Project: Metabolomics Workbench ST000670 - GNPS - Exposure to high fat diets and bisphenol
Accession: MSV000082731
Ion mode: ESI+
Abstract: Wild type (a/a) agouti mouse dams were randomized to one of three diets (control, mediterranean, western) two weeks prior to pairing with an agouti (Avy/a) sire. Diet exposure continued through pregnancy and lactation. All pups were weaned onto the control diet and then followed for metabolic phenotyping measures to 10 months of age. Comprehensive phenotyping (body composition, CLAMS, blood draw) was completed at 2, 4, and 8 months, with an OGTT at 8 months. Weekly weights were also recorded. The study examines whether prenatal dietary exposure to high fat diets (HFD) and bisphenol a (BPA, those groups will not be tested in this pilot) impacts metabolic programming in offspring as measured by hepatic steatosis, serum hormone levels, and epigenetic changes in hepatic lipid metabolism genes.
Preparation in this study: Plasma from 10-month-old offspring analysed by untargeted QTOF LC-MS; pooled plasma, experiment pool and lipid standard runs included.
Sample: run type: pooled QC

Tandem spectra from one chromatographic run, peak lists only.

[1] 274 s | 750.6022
360.324 ... 76
413.266 ... 100
697.658 ... 6
750.598 ... 15

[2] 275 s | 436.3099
71.088 ... 6
98.977 ... 2
149.023 ... 58
167.033 ... 12
261.152 ... 4
279.158 ... 11
321.317 ... 5
337.107 ... 4
337.174 ... 3
338.342 ... 15
391.283 ... 46
392.283 ... 6
394.301 ... 53
412.307 ... 8
419.164 ... 4
419.321 ... 7
436.311 ... 100

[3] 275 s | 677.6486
304.308 ... 4
321.315 ... 6
322.319 ... 10
323.322 ... 5
338.342 ... 51
339.346 ... 100
340.349 ... 50

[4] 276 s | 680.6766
59.062 ... 11
303.306 ... 6
304.310 ... 10
321.316 ... 7
322.318 ... 16
323.322 ... 9
338.342 ... 53
339.346 ... 100
340.348 ... 49
343.348 ... 92
344.352 ... 4
617.185 ... 4
621.319 ... 11
663.458 ... 6
677.684 ... 85
680.684 ... 24

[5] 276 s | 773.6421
184.073 ... 23
185.076 ... 4
343.350 ... 16
394.299 ... 11
436.309 ... 100
454.320 ... 4
680.370 ... 29
680.682 ... 4
773.642 ... 50

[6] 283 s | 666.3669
509.186 ... 12
565.248 ... 8
621.312 ... 100
666.369 ... 93

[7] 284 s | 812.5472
184.073 ... 14
337.274 ... 8
361.273 ... 3
679.363 ... 47
812.544 ... 100

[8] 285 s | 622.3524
223.052 ... 17
224.055 ... 8
271.206 ... 7
272.209 ... 9
279.115 ... 14
280.118 ... 11
335.177 ... 11
336.181 ... 13
397.060 ... 4
434.157 ... 5
453.122 ... 16
454.126 ... 24
509.185 ... 37
510.189 ... 100
565.248 ... 14
566.251 ... 71

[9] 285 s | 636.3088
215.145 ... 4
223.052 ... 32
224.055 ... 18
241.062 ... 6
271.205 ... 6
272.210 ... 8
279.114 ... 18
280.117 ... 14
297.125 ... 5
335.177 ... 5
336.180 ... 5
397.061 ... 10
398.065 ... 11
433.154 ... 9
434.158 ... 9
453.123 ... 26
454.126 ... 41
509.184 ... 34
510.189 ... 84
566.247 ... 20
621.306 ... 7
622.312 ... 100

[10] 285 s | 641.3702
511.191 ... 8
512.192 ... 11
567.253 ... 4
568.255 ... 11
623.315 ... 7
624.319 ... 100

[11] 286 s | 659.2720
455.129 ... 7
456.128 ... 6
510.186 ... 5
511.191 ... 19
512.193 ... 27
567.253 ... 6
568.257 ... 19
623.316 ... 6
624.318 ... 100
641.342 ... 7
659.264 ... 82

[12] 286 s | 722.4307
102.128 ... 23
509.183 ... 5
565.247 ... 4
621.310 ... 78
708.413 ... 36
722.427 ... 100

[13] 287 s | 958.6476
509.186 ... 8
565.247 ... 8
621.310 ... 100
722.423 ... 27
958.643 ... 33

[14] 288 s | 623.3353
223.051 ... 16
224.054 ... 12
225.057 ... 5
271.205 ... 6
272.208 ... 8
273.211 ... 5
279.114 ... 11
280.117 ... 13
281.120 ... 7
335.176 ... 7
336.180 ... 12
337.183 ... 9
434.158 ... 4
435.159 ... 4
453.121 ... 6
454.124 ... 20
455.128 ... 24
509.184 ... 8
510.188 ... 54
511.191 ... 100
566.251 ... 21
567.253 ... 81

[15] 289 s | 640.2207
510.189 ... 9
511.191 ... 16
566.250 ... 5
567.254 ... 15
622.314 ... 10
623.316 ... 100

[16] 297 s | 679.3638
59.063 ... 14
509.182 ... 2
565.247 ... 3
621.309 ... 19
666.366 ... 29
679.362 ... 100

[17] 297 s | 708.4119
88.113 ... 27
621.307 ... 2
666.371 ... 3
679.362 ... 54
708.413 ... 100

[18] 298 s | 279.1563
88.113 ... 8
98.976 ... 35
116.986 ... 14
121.029 ... 6
134.997 ... 14
149.023 ... 100
158.996 ... 11
159.032 ... 8
173.050 ... 9
177.006 ... 25
177.043 ... 27
195.017 ... 52
195.053 ... 23
201.046 ... 17
205.084 ... 7
219.057 ... 81
219.091 ... 9
237.029 ... 8
237.066 ... 18
237.099 ... 7
279.160 ... 11

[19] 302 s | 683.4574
59.062 ... 14
385.295 ... 5
505.352 ... 4
610.312 ... 4
622.316 ... 3
623.319 ... 13
625.404 ... 44
642.437 ... 12
642.456 ... 5
643.292 ... 3
653.485 ... 6
670.470 ... 65
670.524 ... 6
683.467 ... 100

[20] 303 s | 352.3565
55.057 ... 3
69.071 ... 2
81.072 ... 3
83.094 ... 1
84.079 ... 3
87.048 ... 1
111.083 ... 2
135.120 ... 3
142.123 ... 2
317.312 ... 11
335.332 ... 10
352.356 ... 100

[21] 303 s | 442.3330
284.293 ... 13
354.372 ... 100
425.319 ... 4

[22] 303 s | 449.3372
59.063 ... 99
284.294 ... 9
354.372 ... 100
425.305 ... 18
441.295 ... 13
442.305 ... 18
449.338 ... 48

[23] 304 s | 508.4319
117.110 ... 4
118.123 ... 4
149.021 ... 7
307.298 ... 4
354.366 ... 4
354.378 ... 14
359.030 ... 8
360.028 ... 4
403.384 ... 7
423.328 ... 11
449.339 ... 12
463.381 ... 2
464.227 ... 5
464.303 ... 7
464.374 ... 57
464.436 ... 21
491.278 ... 7
491.306 ... 7
508.436 ... 100

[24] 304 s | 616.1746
184.073 ... 7
498.158 ... 1
557.164 ... 15
608.385 ... 1
608.461 ... 22
616.177 ... 100

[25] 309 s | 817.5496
163.111 ... 7
179.107 ... 3
184.072 ... 12
219.174 ... 9
470.230 ... 4
526.294 ... 4
576.268 ... 8
632.331 ... 14
675.436 ... 4
675.544 ... 59
688.396 ... 43
740.540 ... 12
744.456 ... 11
800.524 ... 6
817.556 ... 100

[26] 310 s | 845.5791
822.500 ... 100
822.555 ... 24
845.577 ... 89

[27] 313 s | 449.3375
59.062 ... 100
149.024 ... 26
391.285 ... 14
391.302 ... 5
417.159 ... 21
417.244 ... 10
449.335 ... 27

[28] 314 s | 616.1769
184.073 ... 11
590.456 ... 11
608.464 ... 100
616.178 ... 29

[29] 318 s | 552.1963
165.090 ... 29
205.122 ... 6
207.039 ... 22
223.063 ... 100
225.042 ... 54
227.032 ... 6
267.004 ... 4
281.050 ... 14
285.011 ... 23
299.060 ... 71
313.112 ... 12
315.093 ... 15
341.021 ... 8
355.068 ... 33
359.027 ... 25
371.105 ... 43
383.332 ... 85
429.086 ... 35
429.233 ... 33
429.369 ... 39
445.118 ... 95
552.199 ... 42

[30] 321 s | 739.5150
88.114 ... 2
299.064 ... 2
494.468 ... 2
494.499 ... 3
505.089 ... 2
523.276 ... 3
524.495 ... 10
585.197 ... 2
595.135 ... 4
625.460 ... 2
625.516 ... 13
648.490 ... 27
680.438 ... 15
707.429 ... 9
707.567 ... 42
739.510 ... 100

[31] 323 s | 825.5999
184.073 ... 100
185.077 ... 10
587.329 ... 5
641.504 ... 9
723.568 ... 4
765.452 ... 6
765.507 ... 8
772.546 ... 38
806.567 ... 72
807.571 ... 64

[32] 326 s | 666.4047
621.345 ... 100
643.325 ... 49

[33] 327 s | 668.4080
415.179 ... 5
595.313 ... 6
621.344 ... 100
643.291 ... 6
643.328 ... 18
651.376 ... 15
666.375 ... 22

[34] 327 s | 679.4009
59.062 ... 21
159.079 ... 5
184.073 ... 3
231.077 ... 4
253.124 ... 7
309.180 ... 3
340.356 ... 5
415.194 ... 3
509.190 ... 6
539.252 ... 6
595.317 ... 17
621.311 ... 8
621.346 ... 63
623.346 ... 11
643.266 ... 3
643.328 ... 22
649.354 ... 3
651.382 ... 31
666.363 ... 10
666.401 ... 5
668.399 ... 5
679.398 ... 100

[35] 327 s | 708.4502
88.113 ... 7
184.073 ... 36
621.342 ... 4
701.558 ... 100

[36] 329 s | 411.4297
270.314 ... 9
388.208 ... 5
388.354 ... 100
411.428 ... 21

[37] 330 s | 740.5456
184.073 ... 47
689.558 ... 100
740.546 ... 36

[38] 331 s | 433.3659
127.072 ... 7
149.022 ... 6
151.078 ... 5
163.148 ... 7
165.092 ... 7
166.094 ... 5
167.069 ... 6
167.099 ... 7
179.110 ... 5
291.051 ... 5
307.301 ... 11
391.291 ... 5
413.267 ... 100
413.343 ... 11
431.350 ... 47
431.378 ... 94
433.371 ... 31

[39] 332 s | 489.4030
59.060 ... 8
59.067 ... 26
218.126 ... 6
413.262 ... 8
413.276 ... 25
428.364 ... 4
431.356 ... 26
431.377 ... 31
433.348 ... 6
433.369 ... 35
445.391 ... 13
478.390 ... 100
489.404 ... 72

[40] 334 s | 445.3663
149.023 ... 44
149.823 ... 7
165.093 ... 15
167.035 ... 19
179.071 ... 17
185.115 ... 5
203.127 ... 20
204.130 ... 9
205.131 ... 6
279.156 ... 17
315.001 ... 5
315.251 ... 14
347.253 ... 7
366.376 ... 6
383.330 ... 49
391.280 ... 100
419.319 ... 10
427.363 ... 18
428.364 ... 84
436.288 ... 15
436.341 ... 72
445.369 ... 46

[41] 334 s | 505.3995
59.062 ... 100
187.147 ... 4
203.105 ... 6
203.126 ... 7
203.136 ... 7
204.130 ... 10
307.313 ... 6
316.258 ... 11
383.327 ... 22
391.287 ... 44
399.362 ... 6
417.382 ... 15
428.351 ... 4
428.377 ... 61
436.343 ... 51
445.364 ... 67
445.400 ... 9

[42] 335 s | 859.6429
184.072 ... 7
413.266 ... 100
469.329 ... 20
469.364 ... 10
616.174 ... 5
617.456 ... 17
625.515 ... 5
721.578 ... 11
741.444 ... 17
774.562 ... 51
800.518 ... 54
800.570 ... 43

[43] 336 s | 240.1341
85.042 ... 29
127.086 ... 100
149.018 ... 8
198.086 ... 10
240.132 ... 48

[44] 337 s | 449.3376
59.062 ... 100
139.117 ... 7
203.127 ... 40
315.253 ... 7
427.379 ... 35
444.403 ... 9

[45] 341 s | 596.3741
327.080 ... 30
383.143 ... 34
439.204 ... 100
495.266 ... 67
499.271 ... 5
551.329 ... 100

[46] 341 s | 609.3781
59.063 ... 31
327.079 ... 12
369.347 ... 3
383.138 ... 17
383.177 ... 3
439.201 ... 58
495.266 ... 49
551.327 ... 66
596.383 ... 63
596.470 ... 7
596.499 ... 6
609.381 ... 100

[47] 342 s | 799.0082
547.475 ... 5
569.452 ... 12
693.447 ... 14
752.519 ... 100

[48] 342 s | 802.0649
203.143 ... 4
219.175 ... 100
220.178 ... 42
729.467 ... 4
784.527 ... 11
785.530 ... 27

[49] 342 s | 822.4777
807.513 ... 100
822.483 ... 75

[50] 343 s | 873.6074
184.074 ... 31
854.571 ... 100
873.606 ... 14

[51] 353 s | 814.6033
184.073 ... 19
756.556 ... 100
792.556 ... 22
814.607 ... 23

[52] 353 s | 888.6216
184.074 ... 19
627.536 ... 5
628.539 ... 32
830.572 ... 100
888.615 ... 20

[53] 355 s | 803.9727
184.073 ... 100
621.482 ... 7
703.575 ... 7
745.477 ... 7
782.568 ... 5
783.570 ... 6

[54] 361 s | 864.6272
184.073 ... 11
647.503 ... 5
788.524 ... 7
806.569 ... 100
864.621 ... 21

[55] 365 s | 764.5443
184.073 ... 22
337.273 ... 8
579.533 ... 4
623.503 ... 100
706.537 ... 6
729.590 ... 16

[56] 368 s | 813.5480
184.073 ... 30
622.487 ... 5
746.483 ... 5
794.568 ... 36
805.557 ... 44
805.619 ... 52
806.566 ... 100

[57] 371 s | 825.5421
184.073 ... 19
478.327 ... 10
550.327 ... 10
623.500 ... 4
770.568 ... 100

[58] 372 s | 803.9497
184.073 ... 59
185.075 ... 5
264.268 ... 15
502.500 ... 4
520.508 ... 15
621.484 ... 14
682.561 ... 34
700.571 ... 9
745.475 ... 14
782.567 ... 91
783.572 ... 100
784.574 ... 30

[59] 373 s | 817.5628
125.001 ... 5
184.073 ... 100
759.574 ... 7
783.573 ... 7
784.570 ... 4
806.568 ... 95

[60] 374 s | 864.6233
184.072 ... 19
759.586 ... 4
783.573 ... 6
784.577 ... 4
806.569 ... 100
817.590 ... 30
828.550 ... 7
833.583 ... 5
834.596 ... 4
864.625 ... 16

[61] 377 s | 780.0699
184.073 ... 87
185.077 ... 10
597.483 ... 12
721.478 ... 17
758.569 ... 60
759.572 ... 100
760.574 ... 51
761.576 ... 4

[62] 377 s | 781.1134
146.981 ... 6
184.073 ... 100
185.077 ... 8
575.511 ... 5
576.506 ... 7
597.484 ... 36
598.487 ... 16
621.489 ... 4
721.478 ... 37
722.480 ... 22
758.568 ... 82
759.574 ... 83
760.574 ... 59
761.576 ... 18
762.587 ... 6

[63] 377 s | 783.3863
125.000 ... 7
184.073 ... 100
184.960 ... 6
185.075 ... 29
781.063 ... 15
